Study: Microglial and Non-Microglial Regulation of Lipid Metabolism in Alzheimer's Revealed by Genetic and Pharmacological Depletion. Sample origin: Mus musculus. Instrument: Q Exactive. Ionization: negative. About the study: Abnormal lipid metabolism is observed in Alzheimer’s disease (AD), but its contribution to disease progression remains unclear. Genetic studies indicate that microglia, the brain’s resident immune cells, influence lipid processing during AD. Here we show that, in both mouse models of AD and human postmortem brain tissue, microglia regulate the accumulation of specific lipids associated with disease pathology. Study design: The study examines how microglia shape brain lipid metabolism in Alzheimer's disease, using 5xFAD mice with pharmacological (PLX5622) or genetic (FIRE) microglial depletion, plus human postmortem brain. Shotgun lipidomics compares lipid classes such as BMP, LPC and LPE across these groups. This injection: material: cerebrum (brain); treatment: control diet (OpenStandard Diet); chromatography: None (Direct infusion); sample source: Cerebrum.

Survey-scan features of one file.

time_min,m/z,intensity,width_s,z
3.37,872.838,7.4e3,3,-
3.37,683.325,9.7e3,5,-
3.37,774.961,8.5e3,14,-
3.37,802.515,7.9e3,5,-
3.37,741.377,7.6e3,5,-
3.39,557.149,1.1e4,4,-
3.40,601.407,1.0e4,7,-
3.40,742.537,8.9e3,6,-
3.40,617.401,8.2e3,9,-
3.40,742.955,8.2e3,4,-
3.40,586.958,7.9e3,4,-
3.41,581.380,1.1e4,20,-
3.41,878.495,1.0e4,5,-
3.41,599.434,9.0e3,10,-
3.42,986.934,9.0e3,5,-
3.42,886.940,8.6e3,9,-
3.43,671.339,1.1e4,6,-
3.43,908.940,1.1e4,5,-
3.43,688.480,1.1e4,7,-
3.43,573.375,1.1e4,7,-
3.43,745.484,1.0e4,6,-
3.43,973.835,9.6e3,4,-
3.43,790.956,9.5e3,14,-
3.43,557.243,8.9e3,9,-
3.43,586.495,8.8e3,4,-
3.43,552.191,8.3e3,5,-
3.43,852.954,7.7e3,5,-
3.43,859.522,6.8e3,4,-
3.44,977.930,1.1e4,13,-
3.44,625.282,8.2e3,5,-
3.44,660.551,7.8e3,7,-
3.44,606.887,7.2e3,12,-
3.44,722.949,6.9e3,5,-
3.44,621.354,9.6e3,13,-
3.44,787.852,7.3e3,13,-
3.45,844.891,1.1e4,8,-
3.46,645.433,7.9e3,7,-
3.46,956.942,7.2e3,9,-
3.47,919.941,8.0e3,3,-
3.47,911.939,7.6e3,7,-
3.47,571.128,6.2e3,3,-
3.49,724.965,8.9e3,4,-
3.49,712.369,8.1e3,6,-
3.49,786.929,7.8e3,4,-
3.49,553.185,7.7e3,5,-
3.50,643.947,1.0e4,9,-
3.50,738.944,9.9e3,11,-
3.50,935.943,9.7e3,18,-
3.50,904.926,9.2e3,4,-
3.50,877.937,7.9e3,9,-
3.50,584.432,7.6e3,7,-
3.50,944.938,7.5e3,4,-
3.50,672.953,7.2e3,9,-
3.50,822.926,7.0e3,4,-
3.51,674.948,1.1e4,4,-
3.51,640.966,7.9e3,3,-
3.51,878.495,7.7e3,14,-
3.51,943.926,7.6e3,5,-
3.51,635.448,9.5e3,6,-
3.51,556.965,9.5e3,10,-
3.51,974.931,9.2e3,4,-
3.51,683.324,7.5e3,5,-
3.53,861.639,9.4e3,10,-
3.53,586.495,9.3e3,6,-
3.53,733.934,9.1e3,4,-
3.53,651.947,7.8e3,7,-
3.53,658.380,7.4e3,6,-
3.53,967.921,7.0e3,6,-
3.54,784.951,1.1e4,8,-
3.54,600.974,1.0e4,27,-
3.54,624.971,9.2e3,12,-
3.55,753.416,7.9e3,4,-
3.55,722.949,6.5e3,8,-
3.56,692.957,8.3e3,16,-
3.56,576.970,7.3e3,20,-
3.56,852.954,7.2e3,13,-
3.56,869.951,6.8e3,4,-
3.56,586.958,6.7e3,5,-
3.56,796.986,6.5e3,4,-
3.58,755.943,6.0e3,3,-
3.58,668.444,8.8e3,3,-
3.58,702.469,6.4e3,9,-
3.59,908.940,1.1e4,12,-
3.59,695.907,1.1e4,18,-
3.59,752.960,1.0e4,12,-
3.59,848.635,9.8e3,6,-
3.59,920.941,9.4e3,6,-
3.59,559.274,8.2e3,3,-
3.59,819.947,7.8e3,6,-
3.59,745.483,7.2e3,10,-
3.59,849.545,6.6e3,7,-
3.59,582.295,5.7e3,5,-
3.60,741.376,9.6e3,9,-
3.60,669.456,9.6e3,20,-
3.60,601.407,9.6e3,28,-
3.60,792.543,9.1e3,10,-
3.60,862.977,7.6e3,5,-
3.61,774.961,9.2e3,4,-
3.61,824.542,8.4e3,3,-
3.61,618.447,8.1e3,12,-
3.61,745.904,8.1e3,6,-
3.61,680.361,7.3e3,7,-
3.61,728.557,7.2e3,13,-
3.62,686.951,9.7e3,18,-
3.62,776.558,9.1e3,10,-
3.62,701.510,8.4e3,26,-
3.62,823.579,8.3e3,9,-
3.62,673.552,7.7e3,7,-
3.62,749.529,7.7e3,4,-
3.62,821.934,7.3e3,7,-
3.63,784.422,1.0e4,26,-
3.63,977.784,8.3e3,4,-
3.63,754.956,7.2e3,4,-
3.64,640.966,8.8e3,19,-
3.64,843.934,6.6e3,12,-
3.65,778.573,8.4e3,5,-
3.65,971.765,7.3e3,5,-
3.65,817.577,6.3e3,5,-
3.65,838.937,8.6e3,10,-
3.65,599.434,6.9e3,10,-
3.66,552.191,7.9e3,8,-
3.66,886.939,7.4e3,5,-
3.66,765.524,6.9e3,7,-
3.66,700.525,6.4e3,5,-
3.67,748.474,9.5e3,13,-
3.67,557.380,9.1e3,18,-
3.67,806.545,7.4e3,5,-
3.67,572.959,6.7e3,4,-
3.68,668.444,9.6e3,5,-
3.68,986.933,9.2e3,9,-
3.68,569.243,8.9e3,13,-
3.68,807.931,8.9e3,11,-
3.68,904.927,8.4e3,15,-
3.68,586.495,7.8e3,19,-
3.68,712.369,7.5e3,5,-
3.68,599.253,7.3e3,6,-
3.68,960.426,6.4e3,6,-
3.68,844.891,5.8e3,3,-
3.69,745.904,8.8e3,5,-
3.69,738.943,8.2e3,7,-
3.69,787.852,7.6e3,14,-
3.69,586.958,7.5e3,6,-
3.69,910.429,7.3e3,8,-
3.69,553.968,7.3e3,4,-
3.70,894.888,7.4e3,2,-
3.70,826.955,6.6e3,5,-
3.70,990.945,6.2e3,3,-
3.71,893.930,9.1e3,17,-
3.71,555.227,8.2e3,4,-
3.71,878.893,7.7e3,14,-
3.71,877.937,7.7e3,4,-
3.71,636.955,7.6e3,10,-
3.71,911.939,6.2e3,3,-
3.72,821.854,8.6e3,29,-
3.72,774.960,8.2e3,7,-
3.72,842.429,8.2e3,10,-
3.72,786.929,7.4e3,9,-
3.72,624.970,7.0e3,7,-
3.72,556.948,6.2e3,3,-
3.73,651.947,8.8e3,3,-
3.73,702.469,8.5e3,15,-
3.73,966.916,6.5e3,4,-
3.73,727.351,5.9e3,4,-
3.76,643.947,8.6e3,17,-
3.76,977.930,7.5e3,6,-
3.76,756.970,6.6e3,4,-
3.77,659.449,8.6e3,11,-
3.77,574.974,8.4e3,17,-
3.77,757.935,7.7e3,7,-
3.77,869.951,7.1e3,7,-
3.77,716.521,7.1e3,5,-
3.77,587.970,6.8e3,5,-
3.77,950.921,6.7e3,5,-
3.78,742.955,1.0e4,21,-
3.78,762.346,9.5e3,32,-
3.78,745.483,9.0e3,5,-
3.78,635.448,9.0e3,6,-
3.78,994.881,8.2e3,10,-
3.78,680.361,8.0e3,5,-
3.78,596.999,7.7e3,4,-
3.78,618.447,7.2e3,5,-
3.78,654.962,6.6e3,7,-
3.78,757.383,5.9e3,4,-
3.78,568.448,5.9e3,4,-
3.78,556.965,5.1e3,4,-
3.79,674.967,5.9e3,3,-
3.80,585.451,8.0e3,4,-
3.80,583.222,6.4e3,8,-
3.81,617.401,1.0e4,19,-
3.81,724.448,9.8e3,5,-
3.81,944.885,8.2e3,14,-
3.81,823.579,7.4e3,6,-
3.81,849.545,7.1e3,6,-
3.81,553.968,6.8e3,7,-
3.81,619.413,6.6e3,3,-
3.81,928.889,6.4e3,6,-
3.81,916.851,5.3e3,4,-
3.82,743.940,9.6e3,8,-
3.82,928.926,6.2e3,8,-
3.82,862.605,6.0e3,8,-
3.83,572.959,7.9e3,8,-
3.83,723.515,7.4e3,10,-
3.83,734.938,7.1e3,5,-
3.83,990.945,6.7e3,4,-
3.83,792.543,6.6e3,10,-
3.83,769.390,6.5e3,6,-
3.83,672.972,5.0e3,3,-
3.84,578.912,7.5e3,8,-
3.84,591.227,7.4e3,4,-
3.84,858.942,6.8e3,7,-
3.84,935.943,6.4e3,7,-
3.84,943.926,6.1e3,6,-
3.84,971.765,6.0e3,10,-
3.85,925.425,9.4e3,7,-
3.85,821.934,6.6e3,3,-
3.85,773.530,7.6e3,12,-
3.85,786.928,6.9e3,8,-
3.85,906.943,6.6e3,5,-
3.86,783.929,8.1e3,7,-
3.86,816.573,7.5e3,10,-
3.86,706.937,6.9e3,10,-
3.86,826.954,6.0e3,4,-
3.87,986.933,7.2e3,7,-
3.87,582.295,5.9e3,5,-
3.87,842.527,5.8e3,4,-
3.87,905.619,5.5e3,5,-
3.87,943.800,5.4e3,4,-
3.88,908.940,1.0e4,14,-
3.88,741.428,7.6e3,13,-
3.89,661.427,6.8e3,8,-
3.89,554.968,6.1e3,6,-
3.90,659.536,5.8e3,5,-
3.91,743.941,8.9e3,6,-
3.91,738.504,7.1e3,16,-
3.91,753.954,6.8e3,5,-
3.92,766.568,7.2e3,10,-
3.92,701.510,6.7e3,3,-
3.92,863.654,6.7e3,4,-
3.92,640.290,6.1e3,5,-
3.92,817.532,5.9e3,3,-
3.92,872.838,5.1e3,5,-
3.92,754.572,4.8e3,4,-
3.94,660.551,6.7e3,12,-
3.95,906.924,7.3e3,7,-
3.95,690.962,5.9e3,6,-
3.96,961.885,6.4e3,3,-
3.96,635.447,6.2e3,2,-
3.96,906.943,5.5e3,4,-
3.96,646.995,5.2e3,3,-
